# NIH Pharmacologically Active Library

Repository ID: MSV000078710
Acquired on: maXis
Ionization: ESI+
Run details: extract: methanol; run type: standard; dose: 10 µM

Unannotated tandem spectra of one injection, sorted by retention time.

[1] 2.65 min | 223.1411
209.1204;418 / 208.1188;999 / 207.1219;500 / 184.9720;459 / 137.0845;428 / 136.0761;367 / 135.0610;571 / 118.9044;428 / 114.0881;510 / 104.9254;500

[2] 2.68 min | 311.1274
254.9301;999 / 216.0546;758 / 216.0179;516 / 198.0475;450 / 197.8269;505 / 184.0283;593 / 152.0401;439 / 114.0879;439 / 106.0107;582 / 64.0746;417

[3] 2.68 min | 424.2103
357.2019;999 / 309.0512;428 / 240.0674;473 / 216.0519;687 / 200.0447;464 / 198.0411;910 / 188.0590;865 / 170.0468;580 / 152.0387;384 / 144.9845;410

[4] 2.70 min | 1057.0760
949.2368;305 / 945.0140;363 / 944.9643;617 / 944.7164;280 / 944.0925;293 / 943.9756;999 / 917.2604;312 / 265.1721;274 / 136.0732;611 / 135.9948;318

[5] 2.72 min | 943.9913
943.9943;999 / 801.6329;160 / 739.9746;314 / 551.6992;228 / 551.4374;200 / 521.7249;177 / 512.7078;188 / 447.8468;245 / 367.1607;268 / 202.9835;291

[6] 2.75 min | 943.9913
943.9843;999 / 673.4242;305 / 589.6764;314 / 525.1223;472 / 500.9280;361 / 486.1858;407 / 466.5208;435 / 411.8539;462 / 347.0808;342 / 96.8678;296

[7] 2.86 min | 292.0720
196.0702;154 / 194.0714;159 / 186.0274;405 / 181.0616;237 / 180.0187;296 / 175.9169;151 / 163.0611;999 / 162.0522;477 / 146.0568;234 / 135.0466;251

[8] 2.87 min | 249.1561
203.1124;287 / 202.1070;263 / 159.9023;293 / 158.8996;281 / 145.0506;550 / 142.9380;311 / 123.1183;742 / 117.1086;275 / 116.1036;999 / 108.9305;353

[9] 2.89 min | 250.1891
228.1189;237 / 204.0826;233 / 202.1049;661 / 145.0498;999 / 128.1071;242 / 123.1196;260 / 119.0890;219 / 116.1080;721 / 102.0925;237 / 101.0254;246

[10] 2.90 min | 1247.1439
944.9910;479 / 943.9831;999 / 940.6718;347 / 710.3840;361 / 488.8842;305 / 327.1332;298 / 326.1450;603 / 138.0891;874 / 133.9761;326 / 110.0949;340

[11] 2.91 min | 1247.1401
944.9939;257 / 943.9919;851 / 929.7697;207 / 772.6683;211 / 644.8094;198 / 327.1547;220 / 326.1392;333 / 139.0911;369 / 138.0901;999 / 107.9625;198

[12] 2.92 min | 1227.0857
308.0859;576 / 306.0891;999 / 304.1640;244 / 298.3099;215 / 297.2692;205 / 296.1891;205 / 292.0486;180 / 289.0622;205 / 171.0253;180 / 107.0481;427

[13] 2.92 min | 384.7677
284.1769;503 / 183.1154;717 / 171.0123;389 / 156.0994;351 / 145.0479;999 / 138.0881;579 / 136.0877;450 / 123.1125;420 / 123.0772;351 / 107.0524;397

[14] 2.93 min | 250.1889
236.8708;159 / 219.9351;169 / 145.0444;153 / 125.1192;162 / 123.1154;864 / 120.0595;169 / 117.1075;282 / 116.1060;999 / 102.0901;362 / 93.0852;159

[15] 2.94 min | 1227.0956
309.0879;89 / 308.0844;355 / 307.0891;304 / 306.0883;999 / 291.0593;58 / 289.0614;153 / 214.0385;42 / 212.0418;58 / 195.0205;40 / 157.0079;35

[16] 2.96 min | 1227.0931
309.0892;111 / 308.0844;417 / 307.0900;289 / 306.0876;999 / 291.0573;47 / 289.0630;105 / 253.0790;46 / 212.0452;94 / 195.0212;42 / 107.0483;82

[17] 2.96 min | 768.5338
768.5301;999 / 585.3602;445 / 407.0483;411 / 387.2996;386 / 386.3053;411 / 386.2670;361 / 361.1516;470 / 166.1681;420 / 105.8796;361 / 102.0877;890

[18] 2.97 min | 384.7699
307.0837;315 / 253.0820;304 / 202.1018;660 / 165.0727;321 / 145.0482;532 / 128.1117;391 / 123.1158;286 / 107.0482;298 / 102.9226;368 / 102.0889;999

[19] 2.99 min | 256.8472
193.1352;410 / 167.1044;393 / 162.0766;672 / 145.0480;999 / 134.0358;442 / 125.0177;393 / 123.1150;672 / 102.0910;712 / 95.0834;761 / 93.0776;352

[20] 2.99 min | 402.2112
286.0150;328 / 228.1336;328 / 202.1012;293 / 184.1649;285 / 174.9098;307 / 162.0766;357 / 145.0684;300 / 145.0499;999 / 125.0480;321 / 123.1123;335

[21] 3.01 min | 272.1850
210.9637;414 / 198.9345;432 / 193.0468;414 / 146.1133;387 / 146.0483;405 / 145.0709;414 / 145.0469;711 / 102.0879;999 / 84.9631;513 / 62.0107;450

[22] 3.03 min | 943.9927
943.9940;719 / 902.0190;599 / 829.9661;919 / 784.6595;719 / 755.6722;639 / 733.0712;819 / 717.7821;679 / 682.8104;679 / 451.4914;739 / 273.9759;999

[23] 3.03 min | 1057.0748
945.9706;521 / 945.0164;797 / 944.9658;468 / 943.9822;999 / 922.0173;425 / 893.4909;478 / 731.8699;414 / 564.8010;542 / 531.0635;468 / 193.0745;414

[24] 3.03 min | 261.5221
198.9317;397 / 196.9072;343 / 145.0519;755 / 124.1106;359 / 123.1170;999 / 120.0509;336 / 116.1028;549 / 102.0877;640 / 99.0405;480 / 96.0896;397

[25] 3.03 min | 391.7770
324.2128;375 / 323.7721;325 / 317.2157;325 / 234.9512;293 / 202.1020;318 / 184.1420;420 / 123.1207;414 / 117.1115;299 / 116.1071;547 / 102.0920;999

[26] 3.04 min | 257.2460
202.1082;604 / 186.0212;604 / 184.1042;461 / 165.0601;527 / 153.0605;724 / 128.1070;483 / 116.1054;999 / 102.0901;626 / 96.0779;450 / 64.0030;483

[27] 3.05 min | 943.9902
816.5512;725 / 751.6778;725 / 744.7090;666 / 730.3792;921 / 642.9962;784 / 474.1523;686 / 451.9843;803 / 424.4708;999 / 399.0689;823 / 224.1052;823

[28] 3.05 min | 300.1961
245.1520;363 / 227.1308;308 / 202.1045;888 / 159.0648;298 / 145.0505;954 / 143.0931;424 / 123.1139;580 / 116.1066;999 / 115.0703;267 / 99.0444;399

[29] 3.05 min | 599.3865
599.3926;999 / 599.3838;599 / 567.3623;699 / 499.3121;729 / 245.1520;799 / 227.1422;729 / 202.1066;749 / 116.1107;949 / 110.0949;629 / 94.0383;569

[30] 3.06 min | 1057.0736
947.0105;427 / 945.0164;495 / 943.9877;999 / 710.9302;333 / 690.9429;333 / 607.5822;333 / 445.4155;376 / 136.0719;879 / 105.0559;615 / 102.0904;376
